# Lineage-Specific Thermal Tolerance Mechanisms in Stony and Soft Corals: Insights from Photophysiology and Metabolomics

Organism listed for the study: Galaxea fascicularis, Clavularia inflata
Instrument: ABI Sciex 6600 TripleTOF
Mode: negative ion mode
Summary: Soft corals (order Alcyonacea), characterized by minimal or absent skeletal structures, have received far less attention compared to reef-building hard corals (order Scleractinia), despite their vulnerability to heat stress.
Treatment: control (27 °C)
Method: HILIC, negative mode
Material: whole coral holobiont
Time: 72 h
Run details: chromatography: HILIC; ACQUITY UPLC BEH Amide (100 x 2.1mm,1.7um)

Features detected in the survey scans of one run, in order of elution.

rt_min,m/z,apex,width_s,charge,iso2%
2.38,355.245,2.5e3,15,-,-
2.38,601.282,2.0e3,6,-,-
2.39,541.263,2.4e4,7,1,-
2.39,784.552,1.4e4,8,1,28
2.39,559.300,9.5e3,14,1,-
2.39,494.322,8.5e3,3,-,-
2.39,604.260,6.4e3,6,-,-
2.39,577.322,6.3e3,14,-,-
2.39,670.208,4.1e3,8,1,-
2.39,578.337,3.7e3,10,-,-
2.39,545.286,3.4e3,23,-,-
2.39,174.993,3.1e3,3,-,-
2.39,911.560,3.1e3,4,-,-
2.39,342.124,2.4e3,3,-,-
2.39,674.492,2.2e3,8,-,-
2.39,220.070,2.1e3,5,-,-
2.39,543.182,2.0e3,7,-,-
2.39,245.092,1.9e3,6,-,-
2.40,874.587,4.1e3,6,-,-
2.40,606.275,4.0e3,6,-,-
2.40,244.049,3.9e3,4,-,-
2.40,161.968,3.9e3,9,-,-
2.40,702.457,3.8e3,6,1,-
2.40,609.183,3.3e3,8,-,-
2.40,384.091,3.1e3,6,-,-
2.40,251.051,2.5e3,6,-,-
2.41,772.511,3.2e4,3,1,-
2.41,582.376,1.8e4,8,1,-
2.41,305.087,1.5e4,6,-,-
2.41,870.616,8.4e3,5,-,-
2.41,60.017,2.9e3,37,-,-
2.41,647.369,2.6e3,5,-,-
2.41,603.338,2.0e3,8,-,-
2.42,493.130,2.2e4,5,1,-
2.42,770.499,6.8e3,6,1,-
2.42,245.044,6.7e3,6,-,-
2.42,141.017,6.7e3,9,-,-
2.42,194.048,6.2e3,5,-,-
2.42,906.570,4.0e3,4,-,-
2.42,619.338,3.5e3,5,-,-
2.42,236.991,3.4e3,6,-,-
2.42,299.017,3.4e3,5,-,-
2.42,934.631,2.3e3,5,-,-
2.42,623.360,1.9e3,4,-,-
2.43,254.070,2.3e4,6,1,-
2.43,738.338,6.8e3,5,1,-
2.43,907.551,5.9e3,6,-,-
2.43,591.340,5.4e3,3,-,-
2.43,587.503,4.8e3,3,-,-
2.43,352.220,4.3e3,15,-,-
2.43,890.584,3.3e3,3,-,-
2.43,1039.549,2.8e3,3,-,-
2.43,887.616,2.7e3,10,-,-
2.43,257.044,2.2e3,3,-,-
2.43,651.289,2.0e3,3,-,-
2.44,744.483,3.1e4,3,1,-
2.44,182.047,2.7e4,8,1,-
2.44,983.571,1.6e4,8,1,33
2.44,774.524,1.0e4,6,1,-
2.44,96.960,4.7e3,8,-,-
2.44,240.028,3.9e3,5,-,-
2.44,202.026,3.7e3,14,-,-
2.44,149.044,2.6e3,8,-,-
2.44,123.901,2.6e3,7,-,-
2.44,131.071,2.5e3,4,-,-
2.44,169.087,2.4e3,8,-,-
2.44,962.664,2.3e3,4,-,-
2.44,395.169,2.1e3,15,-,-
2.44,181.087,2.1e3,10,-,-
2.44,569.400,2.0e3,7,-,-
2.44,125.899,1.9e3,3,-,-
2.45,180.033,3.1e4,8,1,-
2.45,627.208,3.0e4,4,1,31
2.45,577.240,1.4e4,5,1,-
2.45,964.685,1.3e4,4,1,-
2.45,960.569,1.2e4,10,1,-
2.45,629.218,1.2e4,6,1,-
2.45,579.253,1.1e4,7,1,-
2.45,699.359,1.1e4,8,1,-
2.45,1009.584,7.2e3,5,1,-
2.45,940.636,6.1e3,4,-,-
2.45,673.342,4.8e3,10,-,-
2.45,978.665,4.2e3,3,1,-
2.45,639.172,4.0e3,5,-,-
2.45,1073.576,2.6e3,4,-,-
2.45,681.347,2.0e3,10,-,-
2.46,830.576,1.9e4,5,-,-
2.46,1043.592,1.8e4,7,1,-
2.46,218.024,1.8e4,5,-,-
2.46,509.287,1.3e4,5,1,-
2.46,802.556,1.3e4,5,1,-
2.46,220.023,6.6e3,4,-,-
2.46,1069.608,6.5e3,6,1,-
2.46,448.290,5.9e3,4,-,-
2.46,876.630,4.1e3,3,-,-
2.46,337.122,3.1e3,11,-,-
2.46,554.345,2.9e3,15,-,-
2.46,1152.583,2.5e3,5,-,-
2.46,507.440,2.2e3,4,-,-
2.46,752.488,2.1e3,3,-,-
2.47,1045.570,3.4e4,4,1,52
2.47,862.612,2.7e4,5,1,16
2.47,1176.590,1.4e4,4,1,46
2.47,226.033,1.2e4,7,-,-
2.47,230.026,8.9e3,5,-,-
2.47,568.397,7.4e3,8,-,-
2.47,609.313,7.1e3,4,-,-
2.47,746.494,6.2e3,7,-,-
2.47,950.631,6.0e3,4,-,-
2.47,378.996,5.6e3,5,-,-
2.47,1150.573,5.4e3,4,-,-
2.47,1174.573,4.5e3,4,-,-
2.47,1188.583,4.0e3,4,1,-
2.47,716.450,3.6e3,3,-,-
2.47,393.226,3.5e3,13,-,-
2.47,848.591,3.5e3,10,-,-
2.47,397.184,3.2e3,13,-,-
2.47,407.206,3.1e3,12,-,-
2.47,399.198,2.6e3,13,-,-
2.47,397.139,2.1e3,8,-,-
2.47,150.056,2.0e3,11,-,-
2.48,912.608,3.6e4,3,1,44
2.48,956.545,3.3e4,10,-,-
2.48,804.541,3.2e4,4,1,18
2.48,381.190,7.9e3,17,1,-
2.48,495.440,6.0e3,5,-,-
2.48,530.142,4.8e3,7,-,-
2.48,287.124,3.6e3,8,-,-
2.48,698.555,3.5e3,6,-,-
2.48,836.583,3.4e3,5,-,-
2.48,232.022,2.9e3,4,-,-
2.48,977.548,2.7e3,6,-,-
2.48,411.236,2.4e3,26,-,-
2.48,385.222,2.0e3,6,-,-
2.49,835.585,1.3e4,5,1,-
2.49,224.032,1.2e4,19,-,-
2.49,383.206,6.5e3,12,-,-
2.49,1029.577,6.1e3,7,1,30
2.49,734.204,5.6e3,4,1,-
2.49,217.028,4.5e3,8,-,-
2.49,908.620,4.4e3,4,-,-
2.49,268.093,4.2e3,6,-,-
2.49,391.211,3.9e3,8,-,-
2.49,687.358,3.7e3,5,-,-
2.49,369.226,2.8e3,9,-,-
2.49,665.192,2.7e3,6,-,-
2.49,387.191,2.7e3,7,-,-
2.49,253.989,2.7e3,10,-,-
2.49,537.488,2.6e3,4,-,-
2.49,920.648,2.5e3,8,-,-
2.49,379.175,2.4e3,13,-,-
2.49,423.199,2.1e3,17,-,-
2.49,670.520,2.1e3,4,-,-
2.49,206.022,1.9e3,8,-,-
2.51,483.270,1.4e4,4,1,-
2.51,884.577,6.9e3,3,1,-
2.51,494.180,6.0e3,7,1,-
2.51,896.612,5.2e3,3,-,-
2.51,413.178,2.3e3,10,-,-
2.51,712.569,2.3e3,5,-,-
2.51,594.237,2.0e3,12,-,-
2.52,367.211,1.5e4,13,1,-
2.52,481.255,1.3e4,4,1,-
2.52,798.541,7.8e3,5,1,-
2.52,467.409,3.4e3,5,-,-
2.52,1083.552,3.4e3,6,-,-
2.52,539.106,2.7e3,6,-,-
2.52,616.222,2.4e3,6,-,-
2.52,724.511,2.3e3,5,-,-
2.52,555.129,2.1e3,5,-,-
2.53,1003.562,8.8e3,8,1,-
2.53,1049.477,6.4e3,5,1,-
2.53,1143.494,6.2e3,3,-,-
2.53,230.139,4.6e3,3,-,-
2.53,988.353,4.4e3,5,1,-
2.53,1087.449,4.1e3,5,-,-
2.53,1089.457,4.0e3,4,-,-
2.53,509.455,3.4e3,5,-,-
2.53,807.556,2.6e3,3,-,-
2.53,1091.451,2.6e3,3,-,-
2.53,688.525,2.3e3,3,-,-
2.54,1051.488,2.0e4,6,1,84
2.54,559.303,1.7e4,5,-,-
2.54,990.361,1.6e4,5,1,-
2.54,1067.461,5.3e3,4,1,69
2.54,1103.436,5.0e3,5,-,-
2.54,1105.431,3.7e3,4,-,-
2.54,496.177,2.7e3,5,-,-
2.54,581.296,2.0e3,3,-,-
2.55,818.566,1.5e4,7,1,-
2.55,664.454,6.4e3,3,-,-
2.55,361.175,5.3e3,4,-,-
2.55,670.187,5.1e3,10,-,-
2.55,898.599,2.8e3,5,-,-
2.56,758.499,1.4e4,4,1,-
2.56,1023.460,4.2e3,3,-,-
2.56,1058.535,2.7e3,3,-,-
2.57,929.526,3.8e4,8,1,-
2.57,964.430,2.2e4,3,-,-
2.57,553.123,1.5e4,8,-,-
